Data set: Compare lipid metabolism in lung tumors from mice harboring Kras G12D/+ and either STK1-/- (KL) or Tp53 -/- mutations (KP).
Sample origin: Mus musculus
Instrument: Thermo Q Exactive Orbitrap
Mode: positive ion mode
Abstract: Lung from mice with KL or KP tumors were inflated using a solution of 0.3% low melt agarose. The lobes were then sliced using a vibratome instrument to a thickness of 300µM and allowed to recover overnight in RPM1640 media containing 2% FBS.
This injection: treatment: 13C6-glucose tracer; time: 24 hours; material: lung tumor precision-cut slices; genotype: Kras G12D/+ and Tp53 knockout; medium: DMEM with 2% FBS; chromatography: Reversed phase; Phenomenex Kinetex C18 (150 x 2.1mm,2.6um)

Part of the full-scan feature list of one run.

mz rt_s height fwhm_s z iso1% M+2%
790.574 724 1.1e8 4 1 52 -
718.575 724 7.1e7 5 1 49 11
538.519 724 5.2e7 5 1 36 6
520.509 725 7.3e7 5 1 36 7
1524.131 725 7.6e6 4 1 100 61
1450.121 725 7.2e6 5 1 94 -
756.550 725 1.4e7 8 - - -
1521.156 725 1.1e7 4 1 70 45
1452.134 725 9.8e6 4 1 79 43
1518.146 725 8.9e6 4 1 129 -
1492.132 725 8.8e6 3 1 90 -
759.652 726 2.9e7 7 1 56 84
737.579 726 6.5e8 7 1 41 11
747.612 726 6.1e7 7 1 62 84
745.605 726 5.8e7 7 - - -
746.609 726 4.7e7 7 - - -
751.625 726 3.7e7 7 1 56 71
742.595 726 3.3e7 7 - - -
755.639 726 2.9e7 6 1 64 110
741.592 726 2.8e7 7 - - -
1479.169 726 1.8e7 5 1 84 99
763.666 726 1.6e7 7 1 35 42
734.570 727 2.4e9 7 1 44 13
1468.132 727 1.9e8 5 1 90 44
748.526 727 1.3e8 7 1 47 12
744.602 727 4.0e7 7 - - -
743.598 727 3.9e7 7 - - -
1482.089 727 2.2e7 5 1 92 -
1500.136 728 3.0e7 5 1 98 47
766.574 729 2.1e8 7 1 47 -
692.522 729 7.1e6 6 1 55 -
704.558 729 9.0e6 6 1 40 -
1458.090 730 4.0e7 4 1 92 48
1472.049 730 7.2e6 5 1 81 56
793.593 731 1.4e7 12 - - -
772.584 731 9.2e6 7 1 43 15
724.528 731 5.9e8 6 1 45 -
742.574 731 9.5e7 5 1 47 -
1448.048 731 3.0e7 4 1 90 44
727.537 731 2.4e7 5 1 35 -
753.553 732 8.6e6 9 1 43 19
768.589 733 1.4e8 6 1 47 13
700.527 733 7.5e7 6 1 42 9
774.542 733 2.0e7 6 1 45 13
1497.157 733 2.2e7 6 1 83 48
1494.148 733 2.1e7 7 1 101 47
771.599 733 2.0e7 6 1 42 9
1484.105 733 1.5e7 5 1 91 57
571.579 733 8.6e6 5 1 41 9
1505.161 733 6.9e6 10 1 66 -
553.568 734 9.3e6 5 1 39 9
744.590 734 6.2e7 6 1 46 11
729.553 734 2.3e7 6 1 41 13
775.634 734 1.6e7 7 1 44 66
747.600 734 7.1e6 6 1 28 -
760.585 735 9.4e8 7 1 48 15
763.594 735 5.2e8 7 1 44 14
1523.173 735 3.5e7 5 1 79 42
792.590 735 3.0e7 11 - - -
1520.163 735 2.7e7 5 1 103 59
771.621 735 1.9e7 6 1 63 107
770.617 735 1.2e7 6 - - -
818.605 735 9.3e6 6 1 52 15
726.540 735 7.9e7 10 1 46 12
769.614 735 1.5e7 6 - - -
718.538 736 8.1e7 6 1 43 10
721.548 736 2.0e7 7 1 39 13
702.545 736 1.0e7 6 1 48 -
785.577 736 7.2e6 11 - - -
750.544 737 8.9e7 6 1 48 11
812.655 738 1.1e8 10 1 60 19
795.628 738 5.1e7 10 1 55 18
733.622 738 1.9e7 5 1 40 12
540.535 738 2.3e7 5 1 36 8
790.559 739 7.7e6 15 1 52 -
794.606 739 6.7e7 5 1 53 12
783.637 739 9.9e6 6 1 50 19
797.615 739 8.4e6 5 1 34 17
846.754 740 4.3e7 31 - - -
752.560 740 1.7e7 5 1 47 13
861.669 740 1.4e7 6 1 53 16
848.761 740 8.1e6 10 - - -
834.601 741 1.0e8 5 1 55 18
803.632 741 6.1e7 5 1 51 14
837.610 741 3.9e7 5 1 46 -
792.554 741 1.2e8 5 1 48 15
795.564 741 3.3e7 5 1 43 17
847.758 741 2.7e7 28 - - -
770.606 741 1.4e7 10 - - -
810.601 744 3.6e8 6 1 51 19
813.610 744 1.9e8 6 1 46 17
748.585 744 3.4e7 12 1 45 13
751.595 745 1.4e7 7 1 43 13
1599.204 745 9.8e6 5 1 71 45
768.554 745 3.2e8 6 1 48 15
789.610 745 2.4e8 8 1 45 18
771.564 745 4.7e7 6 1 41 16
721.582 745 1.0e7 4 1 63 22
1536.099 745 7.2e6 5 1 108 51
1528.169 746 1.2e7 5 1 96 46
1486.121 746 7.2e6 5 1 106 59
786.601 747 4.1e8 8 1 48 -
744.554 747 1.3e8 7 1 46 13
747.564 747 2.8e7 7 1 36 14
1436.143 747 2.2e7 5 1 82 -
1504.169 747 1.9e7 5 1 100 52
1507.180 747 1.5e7 6 1 83 38
792.620 747 1.4e7 8 - - -
724.593 747 8.2e6 6 1 55 -
718.575 747 7.7e8 7 1 45 -
809.653 747 4.5e7 8 1 51 -
738.543 747 1.3e7 7 1 43 -
726.600 747 9.8e6 6 1 63 106
730.614 747 7.4e6 6 - - -
740.557 748 7.7e6 8 1 48 -
676.528 748 2.6e7 6 1 42 10
1438.154 749 1.4e7 6 1 67 43
720.589 750 3.7e8 6 1 39 9
836.616 750 2.7e7 7 1 49 19
839.626 750 1.2e7 7 1 45 32
794.569 751 2.9e7 6 1 44 14
779.632 752 1.2e8 6 1 46 13
774.601 752 1.9e7 7 1 48 14
550.629 752 1.5e7 12 1 41 10
777.611 752 1.0e7 7 1 29 -
829.648 754 3.8e7 6 1 51 14
702.543 755 2.4e8 6 1 44 10
744.590 755 1.2e8 6 1 47 -
755.568 756 1.2e7 5 1 37 17
754.565 756 9.5e6 5 - - -
540.504 756 8.3e6 5 1 32 8
706.540 757 9.8e6 6 1 46 14
746.606 757 1.2e8 7 1 48 12
749.616 757 1.6e7 7 1 42 15
709.550 757 7.4e6 5 1 49 13
770.569 758 3.0e7 6 1 46 14
704.559 758 2.4e7 5 1 46 10
663.454 759 2.2e8 5 1 47 11
812.616 759 6.4e7 6 - - -
815.626 759 2.4e7 7 1 43 25
680.480 759 2.0e7 6 1 46 13
818.606 759 1.5e7 6 1 59 -
1342.927 759 7.9e6 4 1 85 45
776.559 759 9.1e7 6 1 52 12
759.637 759 7.2e7 6 1 47 15
799.631 760 9.3e6 6 1 43 -
682.540 761 1.9e7 6 1 47 14
548.540 761 1.8e7 5 1 43 9
566.550 761 1.5e7 5 1 43 8
685.550 761 1.2e7 6 1 41 11
762.601 763 3.2e8 7 1 48 16
765.610 763 1.9e8 7 1 44 14
794.605 763 5.8e7 7 1 49 -
794.709 763 3.5e7 7 1 53 14
755.568 763 1.1e7 5 - - -
820.621 763 1.1e7 8 1 50 -
752.559 763 2.3e8 6 1 47 -
728.559 766 3.6e7 7 1 45 9
661.550 766 1.4e7 6 1 37 9
732.590 766 7.8e6 7 1 44 -
558.509 766 7.5e6 5 1 37 9
770.605 766 2.0e7 7 1 48 -
523.472 766 1.6e7 5 1 35 12
658.540 766 1.4e7 5 1 46 11
599.610 766 1.2e7 5 1 38 8
581.599 766 1.2e7 5 1 43 9
822.637 766 9.4e6 7 1 48 21
526.482 766 8.0e6 5 1 38 10
920.770 767 1.7e8 27 - - -
970.786 767 4.0e7 26 1 69 24
922.777 767 3.8e7 25 1 23 -
870.754 767 2.6e7 23 1 55 -
785.653 768 5.8e7 7 1 49 21
754.574 768 3.7e7 6 1 47 12
796.621 768 3.7e7 6 1 50 -
757.585 768 9.2e6 6 1 39 25
921.773 769 1.1e8 27 - - -
772.621 769 1.8e7 9 1 54 14
778.575 769 1.7e7 12 1 54 -
634.540 769 1.5e7 5 1 43 10
757.707 769 1.1e7 9 1 48 -
697.365 769 8.6e6 5 1 32 -
746.570 769 1.7e8 6 1 48 14
749.579 769 1.9e7 6 1 36 17
794.635 769 7.0e6 7 1 41 -
788.616 770 2.8e8 7 1 50 16
791.626 770 1.3e8 7 1 44 18
796.585 771 3.7e7 6 1 55 17
841.642 771 1.4e7 12 1 47 -
799.595 771 9.3e6 6 1 34 26
838.632 772 2.8e7 8 1 55 22
811.669 773 6.1e8 7 1 52 18
833.650 774 1.4e7 8 1 51 18
761.653 775 9.6e6 7 1 58 21
568.566 775 9.1e6 5 1 41 9
587.535 776 8.2e6 7 1 35 12
584.525 776 2.3e7 7 1 39 10
552.498 776 9.0e6 6 1 34 9
549.488 777 2.8e7 6 1 39 8
831.694 777 1.3e7 7 1 56 19
658.540 779 3.2e7 6 1 43 11
661.550 779 3.1e7 5 1 42 8
773.653 779 9.0e6 7 1 49 15
787.669 779 7.8e6 7 1 51 -
814.632 781 2.9e7 9 1 53 25
817.642 781 1.8e7 8 1 47 32
928.833 781 6.9e6 26 1 75 36
692.625 782 7.0e6 16 1 19 -
837.684 783 1.1e7 10 1 56 22
793.702 783 9.3e6 15 - - -
926.817 783 7.2e6 20 - - -
634.540 784 6.7e7 5 1 42 13
690.618 784 5.5e7 16 1 51 -
637.550 784 4.9e7 6 1 41 8
617.514 784 1.4e7 5 1 40 10
620.524 784 1.0e7 6 1 41 8
599.503 784 7.4e6 6 1 46 9
704.559 784 7.0e6 6 1 44 -
639.496 784 6.8e6 5 1 44 12
746.606 785 2.6e7 8 1 46 9
644.597 787 2.8e7 6 1 46 13
626.587 787 2.1e7 6 1 40 13
610.541 787 6.9e7 6 1 43 10
613.550 787 5.3e7 6 1 38 9
684.556 787 1.2e7 6 1 39 12
615.496 787 7.4e6 6 1 37 10
575.503 788 3.7e7 6 1 41 9
578.513 788 2.4e7 6 1 36 7
799.669 788 2.1e7 12 1 53 17
840.648 789 7.7e6 9 - - -
748.621 790 1.6e7 7 1 43 13
730.574 791 3.8e7 6 1 47 10
565.566 791 2.1e7 6 1 38 6
780.590 792 2.2e7 9 1 49 12
663.566 792 1.5e7 6 1 46 10
660.556 793 2.1e7 6 1 46 13
824.652 793 9.2e6 9 1 54 16
825.684 793 7.4e6 7 1 52 18
664.623 793 7.1e6 5 1 46 11
896.770 794 3.1e8 15 1 63 22
603.572 794 1.9e7 6 1 31 8
901.725 794 1.4e7 15 1 67 21
772.621 794 8.5e6 8 1 49 -
784.666 794 8.3e6 6 1 53 -
568.535 795 1.7e7 5 1 36 7
790.682 795 1.5e7 9 - - -
636.556 796 3.5e7 6 1 39 10
639.566 796 1.5e7 6 1 39 8
601.519 796 1.1e7 5 1 44 10
774.637 796 8.4e6 7 1 47 16
809.651 798 8.5e6 6 1 50 -
810.682 798 7.4e6 6 1 46 13
787.669 799 2.8e8 6 1 52 19
791.684 799 8.8e6 8 - - -
576.571 801 9.9e6 6 1 34 12
594.582 801 9.2e6 6 1 46 15
813.684 801 9.0e8 8 1 52 17
822.740 801 4.5e7 8 1 55 15
1626.361 802 8.4e6 5 1 104 63
835.666 803 2.6e7 12 1 53 19
790.632 805 7.2e6 9 1 51 19
627.641 805 3.0e7 5 1 43 9
843.717 805 1.0e7 21 1 70 28
609.630 806 2.7e7 5 1 39 8
903.811 808 1.7e7 16 1 66 36
863.829 808 1.0e7 16 1 61 -
859.815 808 7.4e6 17 1 75 -
853.796 808 1.2e8 18 1 54 20
850.786 808 9.2e7 17 1 57 24
551.503 808 9.0e7 6 1 38 9
554.513 808 5.9e7 6 1 35 7
586.540 808 4.9e7 5 1 38 9
589.550 808 3.4e7 6 1 35 8
900.801 808 9.7e6 18 1 65 33
861.822 808 9.3e6 18 1 68 -
858.752 808 8.2e6 14 1 53 -
591.496 808 6.9e6 6 1 37 9
865.835 810 7.8e6 17 - - -
816.648 810 9.2e6 10 1 53 20
842.714 810 7.3e6 12 - - -
725.397 811 8.7e6 5 1 39 -
946.786 813 9.6e7 23 1 68 24
620.597 813 1.5e7 6 1 43 16
602.587 813 1.3e7 6 1 42 13
996.801 813 9.4e6 17 - - -
839.700 815 1.1e8 8 1 59 20
642.546 816 2.5e7 6 1 45 8
789.685 818 3.1e7 7 1 57 26
612.556 818 3.0e7 6 1 44 11
615.566 818 2.3e7 6 1 37 8
580.529 818 2.2e7 6 1 34 7
646.613 818 1.9e8 6 1 47 13
628.603 818 1.5e8 6 1 45 12
577.519 818 3.0e7 6 1 42 10
668.595 818 2.0e7 6 1 45 12
842.663 822 7.4e6 12 - - -
815.700 823 1.0e8 8 1 58 23
686.572 823 1.3e7 6 1 45 12
872.770 823 1.7e8 17 1 63 19
801.685 823 8.0e7 7 1 52 16
618.546 823 5.0e7 5 1 42 8
601.519 823 2.5e7 5 1 46 6
743.686 823 1.0e7 11 1 54 -
877.725 823 8.4e6 17 1 57 21
627.535 824 7.1e6 13 - - -
644.561 824 2.3e7 5 1 42 9
655.603 825 3.0e7 6 1 43 10
827.700 825 1.4e7 13 1 49 15
928.815 826 1.6e7 19 1 42 -
666.639 826 1.5e7 6 1 46 12
834.755 826 8.3e6 15 - - -
927.812 829 3.3e7 20 - - -
925.805 829 1.5e7 21 - - -
796.739 829 5.1e7 16 1 54 16
662.572 829 4.3e7 6 1 45 10
665.582 829 1.2e7 5 1 37 14
645.545 830 7.6e6 5 1 46 10
620.561 832 1.3e7 6 1 43 9
868.680 833 6.8e6 9 1 52 21
603.535 833 1.9e7 9 1 42 10
638.572 834 2.9e7 9 1 42 11
641.582 834 1.5e7 8 1 38 12
606.545 834 6.9e6 9 1 38 10
924.797 835 3.1e7 26 - - -
717.637 835 7.9e6 15 - - -
648.629 836 3.1e7 6 1 44 14
716.634 836 1.6e7 15 - - -
593.598 838 1.4e7 6 1 39 8
878.817 839 6.0e7 26 - - -
818.714 839 5.7e7 11 - - -
800.707 839 1.5e7 6 1 45 34
822.730 839 1.3e7 6 - - -
840.701 839 1.0e7 7 1 23 25
794.687 839 8.1e6 6 1 53 18
812.698 839 3.1e7 6 1 50 15
820.721 839 2.5e7 12 - - -
928.832 839 1.3e7 19 - - -
922.786 841 1.1e8 21 1 65 -
631.603 841 2.7e7 6 1 44 10
596.566 843 2.4e7 5 1 39 9
681.618 843 1.3e7 6 1 45 12
819.716 845 3.5e7 14 - - -
813.685 845 1.4e7 2 - - -
815.700 846 6.5e8 8 1 53 20
837.681 846 2.6e7 8 1 57 19
821.722 846 1.5e7 13 - - -
667.621 847 1.4e7 17 - - -
841.715 849 1.2e8 9 1 53 -
622.613 850 5.4e7 6 1 45 16
604.603 850 4.7e7 6 1 45 16
666.618 850 2.7e7 18 - - -
655.672 852 4.5e7 6 1 47 10
637.662 852 3.3e7 6 1 45 9
648.629 855 2.5e8 7 1 48 13
630.618 855 1.9e8 7 1 47 13
670.611 855 2.1e7 7 1 43 12
820.735 858 1.1e7 5 1 45 30
843.719 858 3.0e7 18 1 49 -
617.582 859 1.3e7 6 1 34 11
614.572 859 1.1e7 6 1 38 14
582.545 860 1.8e7 6 1 37 9
579.535 860 1.8e7 6 1 39 11
972.801 860 1.7e7 36 1 70 24
919.849 860 1.0e7 19 1 58 20
770.705 860 8.5e6 19 1 37 -
537.524 862 1.6e7 6 1 40 7
555.535 862 1.1e7 6 1 37 8
753.428 862 9.1e6 6 1 32 5
572.561 862 9.0e6 5 1 38 7
869.734 863 1.9e7 13 1 56 19
769.702 863 1.6e7 19 - - -
766.692 865 1.2e7 16 - - -
952.833 866 8.5e6 24 1 80 -
674.644 868 5.6e7 6 1 49 14
656.634 868 4.0e7 6 1 49 13
817.716 869 5.5e7 9 1 52 -
624.629 869 2.2e7 6 1 44 22
640.587 870 1.2e7 7 1 42 11
605.550 871 1.1e7 6 1 38 10
852.648 871 9.3e6 7 1 51 18
668.655 871 1.3e7 6 1 45 13
926.817 872 8.7e6 40 - - -
650.644 874 6.3e7 6 1 45 14
899.786 874 3.9e7 29 - - -
829.715 874 2.9e7 9 1 52 19
993.764 874 1.4e7 12 1 69 -
919.748 874 1.2e7 24 1 63 23
856.775 874 1.1e7 22 1 71 19
929.827 874 1.1e7 31 1 59 -
916.738 874 1.1e7 28 1 60 25
618.618 877 2.6e7 6 1 42 11
636.629 877 2.9e7 6 1 45 13
894.695 878 8.9e6 9 1 64 -
822.754 879 2.2e8 18 1 55 17
872.770 879 2.5e7 20 1 58 19
827.709 879 8.5e6 18 1 54 -
662.644 882 6.9e6 6 1 48 15
924.792 883 8.1e6 21 - - -
819.718 884 3.9e7 12 1 53 19
943.749 885 7.0e6 11 1 67 29
